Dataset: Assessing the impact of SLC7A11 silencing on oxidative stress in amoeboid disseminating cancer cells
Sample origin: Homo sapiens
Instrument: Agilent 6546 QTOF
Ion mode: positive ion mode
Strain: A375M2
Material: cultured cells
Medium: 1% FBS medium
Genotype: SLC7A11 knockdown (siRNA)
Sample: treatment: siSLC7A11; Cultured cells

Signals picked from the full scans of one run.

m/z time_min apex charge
1083.592 10.92 1.2e4 -
1082.356 10.92 1.2e4 -
920.360 10.92 1.1e4 1
876.484 10.92 1.1e4 -
876.197 10.92 1.1e4 3
1023.272 10.92 1.1e4 3
985.705 10.92 1.0e4 -
921.305 10.92 1.0e4 -
877.191 10.92 1.0e4 -
1082.528 10.92 9.9e3 1
1032.004 10.92 9.8e3 -
800.094 10.92 9.7e3 -
1023.719 10.92 9.6e3 -
836.688 10.92 9.2e3 -
920.301 10.92 8.8e3 -
1023.782 10.92 8.8e3 -
969.787 10.92 8.7e3 -
1025.777 10.92 8.7e3 -
921.554 10.92 8.7e3 -
930.049 10.92 8.6e3 -
876.102 10.92 8.5e3 3
977.581 10.92 8.4e3 -
1031.716 10.92 8.3e3 3
922.440 10.92 7.8e3 -
876.245 10.94 1.4e4 -
1023.334 10.94 1.3e4 -
1021.944 10.94 1.3e4 3
1022.391 10.94 1.2e4 -
1031.887 10.94 1.1e4 -
836.456 10.94 1.0e4 -
1022.301 10.94 9.4e3 -
978.840 10.94 9.1e3 -
987.787 10.94 8.8e3 -
1032.044 10.94 8.7e3 -
800.138 10.94 8.2e3 -
1029.340 10.94 7.9e3 -
968.213 10.96 1.2e4 3
1029.064 10.96 1.1e4 -
1030.276 10.96 9.8e3 -
930.749 10.96 9.0e3 -
1021.889 10.96 8.7e3 3
979.889 10.96 8.2e3 -
373.122 10.97 1.3e4 -
1010.217 10.97 1.0e4 -
1028.999 10.97 1.0e4 -
926.408 10.97 9.9e3 1
930.904 10.97 9.2e3 -
927.456 10.97 8.5e3 -
1027.004 10.97 6.7e3 -
974.953 10.99 1.5e4 -
975.053 10.99 1.3e4 -
926.356 10.99 1.2e4 -
1029.113 10.99 1.2e4 -
926.213 10.99 1.0e4 -
882.246 10.99 1.0e4 -
926.605 10.99 9.6e3 -
977.481 10.99 9.2e3 -
932.511 10.99 8.9e3 -
878.574 10.99 7.9e3 -
195.111 11.01 2.0e4 -
975.005 11.01 1.4e4 -
1029.223 11.01 1.2e4 1
1029.289 11.01 1.1e4 -
974.905 11.01 1.0e4 -
1089.711 11.01 9.2e3 -
977.423 11.01 8.9e3 -
927.563 11.01 8.3e3 -
430.240 11.02 2.4e4 -
975.112 11.02 1.4e4 -
926.301 11.02 1.2e4 1
975.059 11.02 1.1e4 1
974.842 11.02 9.7e3 3
975.267 11.02 8.8e3 -
1089.596 11.02 8.7e3 -
934.200 11.02 8.2e3 -
1084.876 11.02 7.9e3 -
1028.938 11.02 7.6e3 -
971.957 11.02 7.5e3 -
926.553 11.02 7.5e3 -
928.851 11.02 7.2e3 -
1024.446 11.04 1.3e4 -
214.926 11.04 1.2e4 -
1084.761 11.04 1.2e4 -
878.437 11.04 1.1e4 -
970.739 11.04 1.1e4 1
882.293 11.04 9.6e3 -
922.256 11.04 9.6e3 1
926.158 11.04 9.5e3 -
974.887 11.04 9.4e3 3
1024.277 11.04 9.2e3 -
923.404 11.04 8.5e3 -
878.339 11.04 8.2e3 -
882.436 11.04 8.1e3 -
1025.663 11.04 8.0e3 -
1028.676 11.04 7.2e3 2
929.407 11.04 6.4e3 -
1024.508 11.06 1.9e4 -
921.999 11.06 1.4e4 -
922.053 11.06 1.3e4 -
970.687 11.06 1.3e4 1
1024.558 11.06 1.1e4 -
1084.826 11.06 1.1e4 -
1024.390 11.06 1.1e4 3
1084.528 11.06 1.1e4 -
1152.562 11.06 1.0e4 -
1024.341 11.06 1.0e4 2
970.476 11.06 1.0e4 -
1152.441 11.06 9.8e3 -
1084.889 11.06 9.2e3 -
923.351 11.06 9.0e3 1
878.247 11.06 8.9e3 -
971.849 11.06 8.9e3 -
882.385 11.06 8.8e3 -
1026.051 11.06 8.4e3 -
1031.664 11.06 7.9e3 -
1035.498 11.06 7.7e3 -
1031.439 11.06 7.7e3 -
1033.114 11.06 7.0e3 -
942.480 11.07 1.4e4 -
1084.588 11.07 1.3e4 -
878.290 11.07 1.2e4 1
970.794 11.07 1.2e4 -
942.409 11.07 1.2e4 -
879.516 11.07 1.2e4 -
1014.903 11.07 1.1e4 -
922.114 11.07 1.1e4 -
1084.648 11.07 1.1e4 -
879.581 11.07 1.1e4 -
1025.718 11.07 1.0e4 -
1015.053 11.07 1.0e4 -
942.625 11.07 1.0e4 -
942.693 11.07 9.8e3 -
922.009 11.07 9.8e3 3
1152.504 11.07 9.4e3 -
1030.398 11.07 8.9e3 -
923.202 11.07 8.8e3 -
942.550 11.07 8.8e3 -
1014.979 11.07 8.7e3 -
1025.835 11.07 8.5e3 -
970.594 11.07 8.2e3 -
970.427 11.07 7.4e3 3
878.389 11.07 7.4e3 -
944.124 11.07 6.7e3 -
970.634 11.09 1.1e4 -
922.146 11.09 1.1e4 -
1014.751 11.09 1.0e4 -
1099.475 11.09 9.1e3 -
1024.781 11.09 8.8e3 -
1086.115 11.09 8.6e3 -
1016.598 11.09 7.9e3 -
879.384 11.09 7.9e3 3
922.097 11.09 7.7e3 -
1024.889 11.09 7.4e3 -
1099.307 11.09 7.3e3 -
970.578 11.11 1.4e4 -
972.239 11.11 1.0e4 -
1014.672 11.11 1.0e4 -
879.783 11.11 1.0e4 -
922.155 11.11 9.3e3 -
1099.400 11.11 8.9e3 -
942.337 11.11 8.0e3 -
972.487 11.11 8.0e3 -
1031.724 11.11 7.4e3 -
1024.745 11.12 1.1e4 -
972.105 11.12 9.9e3 -
1099.564 11.12 9.6e3 -
1024.676 11.12 9.5e3 -
972.363 11.12 8.6e3 -
1024.612 11.14 1.3e4 -
1024.667 11.14 1.2e4 -
1031.562 11.14 8.5e3 -
1016.519 11.14 8.3e3 -
1031.674 11.14 6.8e3 -
1034.505 11.14 6.5e3 -
1031.453 11.16 7.0e3 3
978.696 11.16 7.0e3 -
934.604 11.16 6.4e3 -
928.454 11.16 6.3e3 -
1031.509 11.17 8.9e3 -
418.875 11.17 6.1e3 -
1092.128 11.17 5.8e3 -
1041.442 11.17 5.8e3 -
977.327 11.19 6.6e3 -
1031.838 11.19 6.3e3 -
1093.707 11.19 6.3e3 -
1024.838 11.19 5.7e3 -
626.771 11.19 5.5e3 -
288.178 11.21 1.3e4 -
246.932 11.22 7.8e3 -
1031.613 11.22 6.6e3 3
297.085 11.24 1.3e4 -
120.079 11.24 9.2e3 -
977.377 11.24 7.5e3 -
1092.538 11.24 7.5e3 -
126.935 11.24 6.6e3 -
1031.385 11.26 7.0e3 -
174.056 11.27 7.6e3 -
1031.287 11.27 7.2e3 -
396.892 11.27 6.1e3 -
353.113 11.29 1.2e4 -
